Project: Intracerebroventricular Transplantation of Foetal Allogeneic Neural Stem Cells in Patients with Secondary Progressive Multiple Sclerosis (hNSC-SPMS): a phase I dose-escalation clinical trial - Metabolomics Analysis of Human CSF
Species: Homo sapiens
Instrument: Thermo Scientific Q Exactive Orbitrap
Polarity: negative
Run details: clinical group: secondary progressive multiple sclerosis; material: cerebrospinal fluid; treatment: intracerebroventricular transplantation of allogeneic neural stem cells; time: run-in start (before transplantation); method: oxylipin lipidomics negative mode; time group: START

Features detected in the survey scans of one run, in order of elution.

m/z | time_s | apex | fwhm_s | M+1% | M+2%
491.0893 | 268 | 1.2e5 | 2 | - | -
488.1075 | 268 | 1.2e5 | 3 | - | -
487.0536 | 268 | 1.2e5 | 2 | - | -
717.1055 | 268 | 9.5e4 | 2 | - | -
492.0894 | 268 | 9.1e4 | 2 | - | -
469.0432 | 268 | 8.4e4 | 3 | - | -
667.0476 | 268 | 8.4e4 | 2 | - | -
641.1072 | 268 | 8.2e4 | 2 | - | -
266.9624 | 268 | 7.2e4 | 3 | - | -
653.0885 | 268 | 7.2e4 | 2 | - | -
503.0485 | 268 | 6.9e4 | 1 | - | -
173.0808 | 268 | 6.1e4 | 3 | - | -
159.0653 | 268 | 5.8e4 | 4 | - | -
467.0547 | 268 | 5.6e4 | 2 | - | -
102.7794 | 268 | 5.6e4 | 2 | - | -
447.0813 | 268 | 5.1e4 | 4 | - | -
284.9918 | 268 | 4.9e4 | 3 | - | -
525.0556 | 268 | 4.8e4 | 5 | - | -
160.9727 | 268 | 3.7e4 | 3 | - | -
314.1676 | 268 | 2.8e4 | 7 | - | -
379.1558 | 268 | 2.4e5 | 7 | - | -
539.0937 | 268 | 2.4e5 | 2 | 54 | 36
208.9749 | 268 | 2.3e5 | 3 | - | -
761.1505 | 268 | 1.9e5 | 2 | 74 | 61
465.0551 | 268 | 1.9e5 | 2 | - | -
180.9722 | 268 | 1.3e5 | 5 | - | -
363.0422 | 268 | 1.2e5 | 2 | - | -
417.0708 | 268 | 1.1e5 | 3 | - | -
389.2884 | 268 | 9.8e4 | 2 | - | -
483.0590 | 268 | 9.6e4 | 3 | - | -
634.0149 | 268 | 9.5e4 | 2 | - | -
478.0893 | 268 | 8.9e4 | 3 | - | -
569.0665 | 268 | 8.2e4 | 3 | - | -
347.1503 | 268 | 7.0e4 | 3 | - | -
106.0397 | 268 | 5.1e4 | 23 | - | -
388.2839 | 269 | 1.8e5 | 2 | - | -
507.1389 | 269 | 1.4e5 | 4 | - | -
501.0512 | 269 | 1.3e5 | 3 | - | -
306.9612 | 269 | 1.1e5 | 2 | - | -
718.1053 | 269 | 9.4e4 | 2 | 45 | -
302.9850 | 269 | 8.9e4 | 3 | - | -
443.0121 | 269 | 8.2e4 | 3 | - | -
102.9554 | 269 | 7.2e4 | 5 | - | -
287.0443 | 269 | 6.6e4 | 3 | - | -
302.0228 | 269 | 6.2e4 | 3 | - | -
282.9853 | 269 | 5.1e4 | 1 | - | -
389.8772 | 269 | 2.9e5 | 3 | 34 | 19
313.1645 | 269 | 1.7e5 | 7 | - | -
433.0129 | 269 | 1.3e5 | 3 | - | -
103.0386 | 269 | 1.2e5 | 23 | - | -
507.1037 | 269 | 6.7e4 | 3 | - | -
431.1236 | 269 | 6.5e4 | 5 | - | -
149.0709 | 269 | 5.1e4 | 4 | - | -
388.2710 | 269 | 2.4e5 | 3 | - | -
313.1747 | 269 | 9.7e4 | 6 | - | -
434.1295 | 269 | 9.6e4 | 4 | - | -
451.0229 | 269 | 8.4e4 | 2 | - | -
525.0381 | 269 | 8.3e4 | 3 | - | -
369.1267 | 269 | 7.7e4 | 4 | - | -
458.0504 | 269 | 5.1e4 | 1 | - | -
316.0749 | 269 | 4.2e4 | 19 | - | -
380.1590 | 270 | 4.3e4 | 8 | - | -
255.1964 | 270 | 4.1e4 | 19 | - | -
523.0614 | 270 | 1.5e5 | 3 | 38 | -
313.2383 | 270 | 6.5e4 | 2 | - | -
143.0451 | 270 | 3.8e4 | 19 | - | -
372.0656 | 270 | 3.7e4 | 14 | - | -
729.4792 | 270 | 3.6e4 | 2 | - | -
485.0548 | 270 | 2.8e4 | 2 | - | -
323.1689 | 270 | 2.5e4 | 4 | - | -
409.2726 | 270 | 6.2e4 | 2 | - | -
218.9819 | 270 | 4.3e4 | 19 | - | -
452.0227 | 270 | 3.0e4 | 1 | - | -
125.0708 | 270 | 2.8e4 | 18 | - | -
169.0336 | 270 | 2.6e4 | 4 | - | -
389.2538 | 270 | 2.4e4 | 2 | - | -
237.0437 | 270 | 2.1e4 | 3 | - | -
493.0705 | 271 | 4.4e4 | 3 | - | -
108.0441 | 271 | 2.9e4 | 19 | - | -
215.0921 | 271 | 2.1e4 | 18 | - | -
185.0812 | 271 | 2.0e4 | 18 | - | -
447.0642 | 271 | 2.9e5 | 5 | 35 | -
397.2263 | 271 | 2.1e5 | 3 | 23 | -
409.0216 | 271 | 1.0e5 | 3 | 31 | 56
423.0444 | 271 | 5.7e4 | 3 | - | -
594.1229 | 271 | 3.7e4 | 19 | - | -
210.0704 | 271 | 3.5e4 | 7 | - | -
479.0182 | 271 | 3.5e4 | 2 | - | -
731.1773 | 271 | 3.3e4 | 19 | - | -
105.0444 | 271 | 2.5e4 | 18 | - | -
333.1376 | 271 | 2.5e4 | 2 | - | -
148.0506 | 271 | 2.4e4 | 18 | - | -
133.0395 | 271 | 2.4e4 | 19 | - | -
529.3054 | 271 | 2.4e4 | 3 | - | -
411.0935 | 271 | 1.9e4 | 4 | - | -
584.1391 | 271 | 1.9e4 | 10 | - | -
421.2266 | 271 | 3.0e5 | 3 | 23 | -
485.2788 | 271 | 5.2e4 | 2 | - | -
463.0774 | 271 | 4.2e4 | 2 | - | -
289.9369 | 271 | 3.0e4 | 18 | - | -
